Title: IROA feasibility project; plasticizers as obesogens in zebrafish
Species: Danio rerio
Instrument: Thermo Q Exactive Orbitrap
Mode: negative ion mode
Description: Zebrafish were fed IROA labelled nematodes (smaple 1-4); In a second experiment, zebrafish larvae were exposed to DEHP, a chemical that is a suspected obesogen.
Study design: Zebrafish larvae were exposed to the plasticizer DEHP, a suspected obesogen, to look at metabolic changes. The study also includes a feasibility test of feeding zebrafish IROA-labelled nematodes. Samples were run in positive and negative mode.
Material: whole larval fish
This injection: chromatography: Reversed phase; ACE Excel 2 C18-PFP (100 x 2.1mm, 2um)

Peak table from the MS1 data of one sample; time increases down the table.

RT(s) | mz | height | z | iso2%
38 | 236.916 | 3.1e4 | - | -
38 | 129.976 | 3.0e4 | - | -
38 | 403.032 | 3.0e4 | - | -
38 | 378.889 | 3.0e4 | - | -
38 | 230.975 | 2.9e4 | - | -
38 | 167.991 | 2.8e4 | - | -
38 | 580.861 | 2.8e4 | - | -
38 | 380.928 | 2.7e4 | - | -
38 | 114.936 | 1.6e5 | - | -
38 | 358.921 | 1.3e5 | - | -
38 | 382.921 | 1.3e5 | - | -
38 | 462.878 | 1.3e5 | - | -
38 | 588.895 | 1.3e5 | - | -
38 | 648.875 | 1.2e5 | - | -
38 | 450.907 | 1.1e5 | - | -
38 | 380.903 | 9.5e4 | - | -
38 | 394.892 | 8.9e4 | - | -
38 | 199.981 | 5.8e4 | - | -
38 | 518.896 | 5.5e4 | - | -
38 | 448.891 | 5.1e4 | - | -
38 | 656.884 | 4.6e4 | - | -
38 | 666.850 | 4.2e4 | - | -
38 | 586.880 | 3.9e4 | - | -
38 | 356.907 | 3.6e4 | - | -
38 | 808.837 | 3.5e4 | - | -
38 | 324.889 | 3.3e4 | - | -
38 | 558.877 | 3.0e4 | - | -
38 | 335.045 | 2.8e4 | - | -
38 | 292.951 | 2.4e4 | - | -
38 | 116.934 | 8.6e4 | - | -
38 | 464.866 | 8.2e4 | - | -
38 | 602.855 | 6.6e4 | - | -
38 | 433.022 | 6.2e4 | - | -
38 | 184.970 | 5.9e4 | - | -
38 | 394.862 | 5.4e4 | - | -
38 | 670.842 | 5.4e4 | - | -
38 | 532.853 | 5.1e4 | - | -
38 | 600.840 | 4.7e4 | - | -
38 | 754.802 | 4.6e4 | - | -
38 | 636.985 | 4.6e4 | - | -
38 | 140.980 | 4.6e4 | - | -
38 | 616.815 | 4.3e4 | - | -
38 | 331.909 | 4.0e4 | - | -
38 | 574.850 | 3.9e4 | - | -
38 | 506.840 | 3.3e4 | - | -
38 | 462.850 | 2.7e4 | - | -
38 | 752.790 | 2.5e4 | - | -
38 | 530.836 | 2.5e4 | - | -
38 | 672.856 | 1.6e5 | - | -
38 | 756.822 | 1.6e5 | 1 | 21
38 | 466.880 | 1.5e5 | - | -
38 | 374.897 | 1.0e5 | - | -
38 | 534.867 | 1.0e5 | - | -
38 | 740.847 | 8.3e4 | - | -
38 | 686.819 | 7.1e4 | - | -
38 | 328.890 | 5.9e4 | - | -
38 | 365.034 | 5.3e4 | - | -
38 | 596.836 | 4.1e4 | - | -
38 | 458.868 | 4.0e4 | - | -
38 | 798.807 | 3.7e4 | - | -
38 | 490.869 | 3.3e4 | - | -
38 | 668.933 | 3.2e4 | - | -
38 | 652.955 | 3.1e4 | - | -
38 | 584.970 | 3.0e4 | - | -
38 | 113.981 | 2.7e4 | - | -
39 | 398.894 | 1.4e5 | - | -
39 | 840.780 | 1.2e5 | - | -
39 | 618.827 | 9.0e4 | - | -
39 | 240.938 | 5.6e4 | - | -
39 | 410.837 | 5.5e4 | - | -
39 | 814.770 | 5.0e4 | - | -
39 | 211.981 | 4.7e4 | - | -
39 | 690.829 | 4.7e4 | - | -
39 | 838.759 | 4.4e4 | - | -
39 | 448.997 | 2.6e4 | - | -
39 | 372.881 | 2.4e4 | - | -
39 | 788.763 | 1.9e5 | 1 | 23
39 | 482.857 | 1.4e5 | - | -
39 | 414.868 | 9.2e4 | - | -
39 | 412.851 | 8.5e4 | - | -
39 | 924.744 | 7.7e4 | 1 | -
39 | 702.790 | 7.4e4 | - | -
39 | 566.818 | 7.3e4 | - | -
39 | 634.804 | 7.0e4 | - | -
39 | 155.991 | 6.7e4 | - | -
39 | 908.772 | 6.1e4 | - | -
39 | 770.778 | 5.7e4 | - | -
39 | 786.751 | 4.4e4 | - | -
39 | 254.905 | 4.1e4 | - | -
39 | 621.845 | 3.8e4 | - | -
39 | 922.732 | 3.7e4 | - | -
39 | 684.802 | 3.6e4 | - | -
39 | 260.903 | 3.5e4 | - | -
39 | 842.781 | 3.4e4 | - | -
39 | 478.822 | 3.0e4 | - | -
39 | 768.761 | 2.9e4 | - | -
39 | 898.738 | 2.7e4 | - | -
39 | 720.780 | 1.8e5 | - | -
39 | 804.738 | 1.0e5 | - | -
39 | 550.845 | 9.7e4 | - | -
